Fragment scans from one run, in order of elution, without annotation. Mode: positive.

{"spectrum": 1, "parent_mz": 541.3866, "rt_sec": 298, "MZ": [108.008,157.116,158.955,203.901,210.155,225.024,226.956,228.199,233.171,265.173,273.219,278.256,291.225,316.275,338.264,339.283,369.260,427.260,438.052,455.332,472.258,475.204,489.490,513.971,516.297,516.935,538.875,541.389], "h": [392,446,384,285,437,339,999,419,410,446,384,294,285,357,580,321,348,330,321,321,464,312,303,401,366,464,392,312]}

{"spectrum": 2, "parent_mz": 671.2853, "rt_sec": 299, "MZ": [171.150,197.135,213.167,227.259,256.265,266.166,311.097,316.293,317.288,327.113,356.270,369.402,462.435,468.089,483.260,523.772,553.260,575.396,592.188,609.119,625.297,636.013,657.382,663.402,668.049,668.384,669.264,671.287], "h": [50,53,37,53,41,45,34,65,29,40,38,37,39,32,32,40,43,38,32,41,30,59,36,42,40,48,36,999]}

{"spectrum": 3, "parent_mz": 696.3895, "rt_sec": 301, "MZ": [173.082,202.228,226.947,264.137,337.200,339.154,424.901,483.216,493.260,530.182,543.347,560.280,591.248,612.222,621.331,632.369,652.354,663.360,685.883,686.467,692.885,693.395,693.483,693.881,694.406,694.458,694.888,696.388], "h": [211,235,221,178,135,135,135,144,274,235,135,235,187,274,135,135,149,221,139,216,255,183,144,197,207,149,149,999]}

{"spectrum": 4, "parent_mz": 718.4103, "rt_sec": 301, "MZ": [98.083,149.015,199.118,217.090,245.063,262.096,262.174,302.867,313.210,314.116,337.138,339.290,463.767,513.303,528.227,530.287,566.251,630.388,636.364,648.385,669.603,693.100,708.406,713.389,715.298,715.892,715.974,718.403], "h": [168,258,252,286,236,297,303,163,247,224,180,353,180,185,258,219,174,185,180,202,236,258,236,191,348,337,224,999]}

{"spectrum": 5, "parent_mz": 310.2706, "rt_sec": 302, "MZ": [80.922,113.063,171.098,216.109,237.109,240.956,258.142,264.966,276.208,293.076,293.171,298.897,308.253,310.271], "h": [157,289,196,29,142,186,29,215,142,166,196,171,127,999]}

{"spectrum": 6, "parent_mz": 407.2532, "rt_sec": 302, "MZ": [121.045,214.022,245.169,274.167,277.151,279.106,279.150,301.148,321.207,325.174,337.917,338.257,342.200,343.280,349.283,359.214,360.898,365.141,367.171,389.243,390.239,405.221,407.253], "h": [222,71,155,192,155,25,146,242,96,150,88,272,79,167,96,150,176,142,134,163,142,196,999]}

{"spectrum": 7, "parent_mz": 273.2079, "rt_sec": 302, "MZ": [117.006,120.072,123.077,124.075,171.033,187.034,208.212,221.174,224.901,230.055,230.224,236.233,239.188,240.228,254.250,255.251,265.261,271.104,271.168,271.200,271.245], "h": [292,155,178,150,182,214,178,182,173,192,251,160,201,274,999,187,132,224,237,123,164]}

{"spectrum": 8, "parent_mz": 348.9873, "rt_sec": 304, "MZ": [92.052,98.026,139.016,153.835,176.995,184.173,211.033,215.016,237.225,256.772,264.127,265.121,272.982,273.035,274.983,282.144,285.171,286.015,304.206,325.139,328.204,329.171,330.009,334.006,347.186,347.223,347.411,348.987], "h": [139,135,159,159,159,194,151,202,143,206,218,135,480,151,491,159,166,178,155,135,151,166,139,178,174,285,139,999]}

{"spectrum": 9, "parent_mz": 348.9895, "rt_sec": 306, "MZ": [118.089,129.097,139.014,141.091,169.057,189.089,205.148,206.962,234.146,237.137,260.960,265.212,272.989,274.983,287.214,288.106,290.234,290.981,308.130,308.253,309.132,313.009,315.193,339.778,346.321,347.175,347.226,348.994], "h": [108,105,105,121,103,103,134,113,134,113,141,128,262,295,136,123,121,116,118,121,113,108,172,126,121,144,424,999]}

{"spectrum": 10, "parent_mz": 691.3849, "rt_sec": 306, "MZ": [210.126,218.112,229.153,314.271,333.199,364.214,365.137,365.202,371.160,379.170,384.303,409.197,421.221,432.198,441.236,548.294,551.847,567.640,576.465,615.081,615.353,637.610,648.015,648.689,653.417,674.019,689.333,691.381], "h": [119,155,165,101,151,183,187,151,108,137,162,111,115,115,101,137,122,162,119,119,108,122,144,180,104,133,144,999]}

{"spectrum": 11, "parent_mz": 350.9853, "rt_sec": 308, "MZ": [115.036,119.843,177.125,196.986,202.191,211.137,227.013,231.149,243.107,271.170,272.969,273.983,274.972,285.184,294.082,308.121,308.148,309.130,318.253,326.112,326.159,333.232,341.894,348.232,348.989,349.156,349.196,350.983], "h": [262,303,407,186,351,269,317,317,269,358,165,255,317,214,393,475,220,172,220,289,234,379,317,282,999,145,289,661]}

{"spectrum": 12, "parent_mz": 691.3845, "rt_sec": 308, "MZ": [100.008,146.020,189.059,216.926,251.887,261.153,285.123,293.175,307.160,341.217,347.225,349.078,351.227,353.188,385.131,407.285,511.843,547.297,550.202,564.160,567.303,626.571,650.059,679.310,688.335,688.460,689.364,691.386], "h": [154,173,255,168,139,154,240,192,211,183,173,207,139,144,207,192,197,221,226,183,144,207,163,139,154,197,130,999]}

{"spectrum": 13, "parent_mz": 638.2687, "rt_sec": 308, "MZ": [76.961,227.124,238.118,295.148,295.192,310.209,310.272,310.308,311.275,321.121,321.239,322.807,330.176,415.161,430.917,435.178,441.274,467.706,529.353,533.312,557.382,575.305,591.151,599.319,619.012,635.175,635.386,636.374], "h": [173,220,134,142,193,138,999,138,161,173,220,173,173,138,138,138,134,157,161,165,177,138,173,153,197,153,256,224]}

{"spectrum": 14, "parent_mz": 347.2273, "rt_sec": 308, "MZ": [102.885,107.083,166.079,215.080,272.985,273.986,274.121,285.204,286.207,287.204,294.147,302.902,308.131,309.106,314.780,319.259,342.771,344.281,344.346,345.190,345.222,345.289,347.225], "h": [198,246,260,274,157,130,280,96,280,212,431,315,335,226,308,267,41,370,267,287,308,513,999]}

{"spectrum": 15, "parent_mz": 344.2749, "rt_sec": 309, "MZ": [163.025,206.052,207.114,240.234,241.230,245.100,248.126,275.018,285.201,305.161,309.246,322.817,327.685,329.200,344.278], "h": [243,165,156,422,197,174,183,192,174,119,202,188,275,142,999]}

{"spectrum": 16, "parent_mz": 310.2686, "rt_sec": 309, "MZ": [117.897,156.996,200.860,223.155,268.146,268.218,289.214,303.165,308.125,308.211,308.263,310.270], "h": [201,268,208,181,188,228,329,221,194,315,241,999]}

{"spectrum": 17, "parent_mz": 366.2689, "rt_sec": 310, "MZ": [110.072,156.082,179.175,206.973,207.142,215.060,216.929,228.190,278.139,299.196,308.127,309.943,311.360,323.207,325.096,325.132,327.278,327.310,331.214,348.242,348.275,351.171,366.273], "h": [422,222,216,144,239,144,200,294,216,205,266,94,144,200,189,128,216,128,244,178,427,117,999]}

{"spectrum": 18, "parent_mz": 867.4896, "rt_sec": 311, "MZ": [133.089,233.050,251.126,271.058,294.884,322.174,381.196,401.902,417.252,459.840,509.270,547.767,598.992,637.414,639.294,652.039,653.381,671.288,677.413,721.753,726.922,780.340,789.630,803.414,813.039,830.486,865.233,867.485], "h": [410,287,303,319,246,270,352,360,254,254,295,418,246,262,319,319,262,303,311,295,303,336,475,270,377,287,262,999]}

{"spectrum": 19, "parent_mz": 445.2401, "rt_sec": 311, "MZ": [135.118,171.131,171.160,185.155,199.101,233.075,241.073,245.082,251.158,297.134,340.320,350.992,383.211,384.159,400.180,400.431,423.958,427.185,427.305,430.334,436.853,443.212,443.257,443.304,443.354,445.239], "h": [192,267,342,176,182,112,235,219,192,262,294,192,182,144,182,59,107,144,224,150,75,203,192,224,203,999]}

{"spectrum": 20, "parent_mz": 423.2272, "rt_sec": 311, "MZ": [129.101,140.064,165.011,195.100,197.118,213.120,222.903,226.941,263.112,267.967,293.202,309.123,317.192,335.109,374.230,378.264,404.255,415.096,421.258,423.233], "h": [199,199,178,256,167,199,178,178,220,173,162,251,209,235,188,214,110,157,188,999]}

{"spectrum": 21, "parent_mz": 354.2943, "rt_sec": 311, "MZ": [225.143,255.100,278.887,285.187,288.923,289.211,299.217,307.167,313.259,331.305,345.299,352.221,352.282], "h": [323,206,338,235,125,264,375,279,338,220,44,257,999]}

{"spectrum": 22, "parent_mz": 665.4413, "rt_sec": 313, "MZ": [125.094,228.121,233.084,263.199,267.166,293.130,295.141,307.195,349.160,351.201,365.130,371.056,377.185,391.189,409.257,415.238,426.231,433.283,465.118,509.333,584.348,627.513,629.394,661.879,662.340,663.380,663.442,665.434], "h": [145,190,99,178,107,157,132,140,157,120,219,215,111,153,103,136,140,111,120,120,128,107,132,215,161,149,149,999]}

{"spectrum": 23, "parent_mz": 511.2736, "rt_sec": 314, "MZ": [181.126,203.103,283.151,288.680,296.250,311.122,311.209,339.074,355.121,357.229,378.888,380.140,384.987,385.362,385.753,386.050,397.212,421.328,443.095,445.117,463.112,465.230,473.288,495.274,508.323,509.109,509.248,509.293], "h": [642,553,803,714,517,624,589,464,678,267,606,428,250,535,285,428,464,589,749,660,446,999,571,839,410,535,624,606]}

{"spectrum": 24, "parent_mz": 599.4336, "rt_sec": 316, "MZ": [162.039,175.130,176.135,233.157,233.180,291.164,291.219,294.888,297.056,301.065,327.120,335.182,375.201,445.255,465.350,483.076,523.381,526.294,529.339,531.164,533.317,534.835,561.294,580.362,596.312,597.270,597.327,599.434], "h": [162,309,260,390,341,341,300,276,268,195,162,252,292,333,398,447,406,366,179,219,276,284,406,333,219,284,999,430]}

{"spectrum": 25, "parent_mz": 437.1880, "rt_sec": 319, "MZ": [109.030,142.875,232.844,247.181,250.994,268.271,269.073,269.201,303.190,305.207,309.194,342.204,362.924,372.265,372.672,392.029,393.216,414.894,417.281,427.684,434.212,435.175,435.289,437.194], "h": [248,44,328,379,168,190,328,73,197,474,248,306,160,350,44,211,109,299,175,343,284,102,408,999]}

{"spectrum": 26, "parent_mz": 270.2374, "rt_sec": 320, "MZ": [106.118,133.000,134.896,176.902,195.144,209.118,221.011,264.318,268.265,268.333], "h": [303,333,141,333,363,244,429,237,999,466]}

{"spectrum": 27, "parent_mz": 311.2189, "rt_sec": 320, "MZ": [114.985,131.102,143.075,209.081,229.199,245.076,249.140,250.143,251.145,265.238,283.855,291.171,291.212,294.284,308.784,309.117,309.197,311.222], "h": [283,256,217,197,197,191,250,230,85,158,39,394,112,145,243,197,283,999]}

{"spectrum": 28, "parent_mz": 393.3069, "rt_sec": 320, "MZ": [122.030,126.048,149.025,154.886,155.109,160.074,212.105,229.069,252.137,255.978,268.268,274.263,277.301,279.160,290.248,291.250,321.147,333.199,335.307,337.910,349.316,351.123,367.397,381.196,390.116,390.295,391.213,393.309], "h": [22,48,20,33,22,22,22,35,27,20,43,30,20,23,58,27,31,25,110,29,21,21,27,28,24,33,28,999]}

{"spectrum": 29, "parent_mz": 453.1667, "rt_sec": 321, "MZ": [98.974,119.084,131.086,166.041,167.063,173.006,209.157,227.177,229.078,284.321,290.235,298.822,311.266,318.708,324.232,337.921,339.213,340.163,383.298,393.319,401.284,402.238,407.251,409.262,410.188,414.136,433.010,453.168], "h": [277,226,260,248,226,367,215,390,181,260,203,237,198,96,203,124,215,198,141,265,135,181,181,231,169,299,209,999]}

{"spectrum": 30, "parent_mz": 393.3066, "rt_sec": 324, "MZ": [102.016,107.994,110.070,114.020,122.056,123.081,135.053,183.960,201.066,290.248,303.193,311.122,311.160,313.242,314.243,315.243,324.121,328.114,335.308,339.309,351.127,351.187,355.106,355.133,373.222,374.107,391.226,393.303], "h": [204,121,232,281,215,210,265,182,237,221,292,441,171,226,199,232,188,237,177,171,132,243,177,149,260,232,232,999]}

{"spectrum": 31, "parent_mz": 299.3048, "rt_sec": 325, "MZ": [135.118,175.094,215.241,216.024,240.230,261.202,265.767,268.264,268.731,269.266,273.157,275.167,279.220,280.257,282.288,297.172,299.308], "h": [115,90,174,107,90,107,79,331,51,25,104,98,104,129,123,109,999]}

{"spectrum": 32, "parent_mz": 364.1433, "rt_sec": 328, "MZ": [136.924,141.051,193.128,275.153,279.206,283.231,305.108,306.121,306.884,316.222,319.184,323.113,324.146,325.128,341.129,341.169,342.120,346.142,347.184,359.158,362.211,362.271], "h": [385,47,236,220,260,425,252,244,126,87,79,330,488,322,999,260,268,244,354,275,338,330]}

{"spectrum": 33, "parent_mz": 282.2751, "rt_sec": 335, "MZ": [96.892,181.887,229.153,235.173,240.014,243.232,244.235,247.018,249.127,252.269,253.279,255.285,264.270,265.248,276.274,277.088,277.188,282.278], "h": [157,124,85,80,107,85,85,82,112,117,102,127,80,75,114,85,67,999]}

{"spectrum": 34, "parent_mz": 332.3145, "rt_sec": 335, "MZ": [123.116,149.059,257.266,269.266,269.292,272.213,289.154,292.255,296.297,297.287,298.226,303.203,304.904,314.305,315.298,330.311,330.318,330.755,332.316], "h": [130,130,112,121,142,91,39,121,242,133,100,142,76,330,54,97,127,103,999]}

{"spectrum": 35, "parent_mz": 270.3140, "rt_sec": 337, "MZ": [93.051,118.835,129.074,151.154,158.186,168.964,175.143,229.221,235.210,259.208,268.199,268.251,270.313], "h": [62,81,88,128,104,85,59,145,62,88,71,78,999]}

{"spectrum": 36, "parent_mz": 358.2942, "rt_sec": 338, "MZ": [104.071,187.134,218.127,288.197,291.103,326.958,339.239,340.277,341.280,356.183,356.240,358.293], "h": [816,191,275,266,524,300,225,200,325,308,175,999]}

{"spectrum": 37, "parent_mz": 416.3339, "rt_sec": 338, "MZ": [111.097,119.083,130.012,140.867,144.102,158.912,278.169,290.163,323.140,339.250,359.130,368.286,373.091,386.214,397.370,413.326,414.281,416.332], "h": [49,328,287,279,328,328,262,401,311,410,246,344,262,459,74,254,303,999]}

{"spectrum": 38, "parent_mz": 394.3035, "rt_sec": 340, "MZ": [98.071,110.071,123.035,183.974,261.173,284.291,296.754,311.125,313.172,320.035,325.114,327.192,331.175,335.222,347.152,351.123,351.205,368.160,371.851,379.310,386.715,391.702,392.249,394.306], "h": [318,999,280,220,250,220,242,204,356,182,333,280,288,220,129,318,197,310,144,272,371,159,598,893]}

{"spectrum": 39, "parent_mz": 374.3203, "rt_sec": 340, "MZ": [78.032,99.897,102.970,253.957,255.237,256.236,263.080,281.252,287.181,289.222,295.186,297.169,300.110,313.227,314.243,315.009,315.363,325.043,329.233,336.196,345.233,355.238,356.289,367.172,368.191,371.874,372.231,372.311], "h": [114,73,148,92,103,126,128,100,87,84,81,114,53,128,78,39,42,92,73,81,100,106,162,87,128,73,112,999]}

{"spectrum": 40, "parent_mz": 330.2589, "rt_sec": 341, "MZ": [98.986,201.083,211.100,217.102,238.119,264.878,268.263,276.122,279.263,279.892,285.127,289.134,291.202,292.147,296.289,311.143,314.306,325.007,328.082,328.150], "h": [272,404,464,404,121,192,999,525,353,151,282,363,434,222,353,394,494,182,242,444]}

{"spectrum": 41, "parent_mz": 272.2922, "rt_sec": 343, "MZ": [78.873,110.871,145.098,158.191,188.928,192.982,195.175,226.246,229.193,254.281,270.286,272.292], "h": [40,129,101,93,105,182,125,202,222,133,150,999]}

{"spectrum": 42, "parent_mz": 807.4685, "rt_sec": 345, "MZ": [227.962,246.896,298.969,359.210,387.153,408.107,427.194,461.306,489.061,569.097,621.441,635.276,636.339,682.879,695.371,698.587,713.044,742.932,759.751,760.080,767.214,781.748,793.427,794.313,804.962,805.187,805.445,807.475], "h": [161,161,140,179,188,175,236,161,148,170,161,161,148,166,131,196,166,205,201,240,175,175,192,161,161,201,148,999]}

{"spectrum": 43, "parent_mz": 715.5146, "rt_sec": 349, "MZ": [117.086,147.114,187.119,211.151,215.164,233.181,235.163,236.150,237.179,238.179,243.116,291.227,330.892,383.211,407.306,438.230,439.314,460.856,490.240,529.979,589.366,607.806,609.304,616.364,621.427,651.057,652.099,680.378], "h": [696,455,645,430,455,999,582,468,468,506,544,658,531,417,771,443,430,405,430,734,455,683,417,683,405,506,480,531]}

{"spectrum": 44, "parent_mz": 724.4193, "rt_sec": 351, "MZ": [202.058,227.214,341.232,359.293,383.278,410.228,431.888,447.273,451.217,454.699,457.169,464.333,492.165,510.399,536.281,552.824,591.108,603.402,658.372,687.385,687.678,700.877,713.421,720.904,721.948,722.426,722.916,724.418], "h": [174,170,245,178,187,174,161,205,178,201,152,156,205,152,178,170,178,299,178,308,214,201,196,161,330,236,236,999]}

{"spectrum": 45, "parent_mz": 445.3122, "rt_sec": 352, "MZ": [88.085,113.097,159.912,167.063,212.786,226.893,227.202,247.211,267.147,277.134,283.214,293.209,315.960,325.150,336.280,349.190,356.138,383.169,397.184,403.332,417.000,419.185,426.141,426.277,440.054,442.336,443.354,445.312], "h": [98,138,98,118,91,101,151,94,91,138,135,161,108,111,77,87,155,155,118,118,148,94,91,124,87,121,131,999]}

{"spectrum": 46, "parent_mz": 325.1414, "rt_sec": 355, "MZ": [98.984,117.066,117.116,134.095,139.122,142.936,143.089,144.930,152.024,155.114,215.142,239.222,254.897,267.170,279.120,281.295,281.940,283.282,303.290,306.885,309.274,310.318,310.686,323.169,323.209,323.247,323.276,325.142], "h": [119,75,71,59,105,182,82,86,107,84,113,88,77,57,119,155,57,57,92,75,61,57,84,101,82,59,63,999]}

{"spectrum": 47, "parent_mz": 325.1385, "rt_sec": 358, "MZ": [90.885,98.986,142.939,166.123,180.901,183.143,207.945,231.083,237.109,243.921,263.756,267.252,281.302,282.254,286.116,294.294,306.237,322.336,323.147,323.208,325.142], "h": [88,122,108,57,81,88,95,105,138,105,47,142,155,91,20,142,91,155,142,125,999]}

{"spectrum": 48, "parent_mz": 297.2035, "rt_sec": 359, "MZ": [209.922,217.190,220.207,237.109,237.944,251.205,255.221,257.241,258.254,261.182,265.306,273.140,285.820,295.158,295.231], "h": [403,387,240,248,263,395,364,93,318,333,232,178,101,217,999]}

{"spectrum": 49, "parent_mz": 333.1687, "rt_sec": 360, "MZ": [93.954,202.882,225.024,250.039,250.162,252.953,253.213,253.738,254.005,254.220,273.868,284.012,287.883,290.157,291.168,291.202,297.255,305.280,310.381,313.165,331.195], "h": [211,216,206,88,175,108,999,252,129,139,242,165,139,232,258,268,57,170,113,124,412]}

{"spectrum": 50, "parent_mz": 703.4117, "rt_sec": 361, "MZ": [221.132,226.938,227.206,228.199,255.234,263.125,271.229,279.070,289.113,355.153,358.814,365.998,371.129,394.203,438.928,507.265,549.950,570.869,593.666,640.680,647.342,664.289,665.895,666.404,691.420,700.472,701.220,703.406], "h": [180,243,234,171,148,184,252,171,171,396,171,216,153,153,162,148,193,148,243,229,166,157,180,238,184,216,162,999]}

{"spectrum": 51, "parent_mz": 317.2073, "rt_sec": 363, "MZ": [117.051,143.962,190.993,204.086,207.954,208.258,224.242,238.933,257.148,274.204,277.204,278.186,280.305,298.268,298.311,299.201,299.313,301.209,302.220,309.905,315.185,315.335,317.203], "h": [221,442,237,262,360,410,254,450,213,311,344,262,319,254,999,696,254,295,385,246,508,360,237]}

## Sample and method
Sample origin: Homo sapiens
Acquired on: maXis
Preparation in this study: Skin swabs extracted in 50% ethanol, analysed by LC-MS/MS on a Bruker maXis qTOF.
Sample: time: day 7; material: facial skin swab
Title: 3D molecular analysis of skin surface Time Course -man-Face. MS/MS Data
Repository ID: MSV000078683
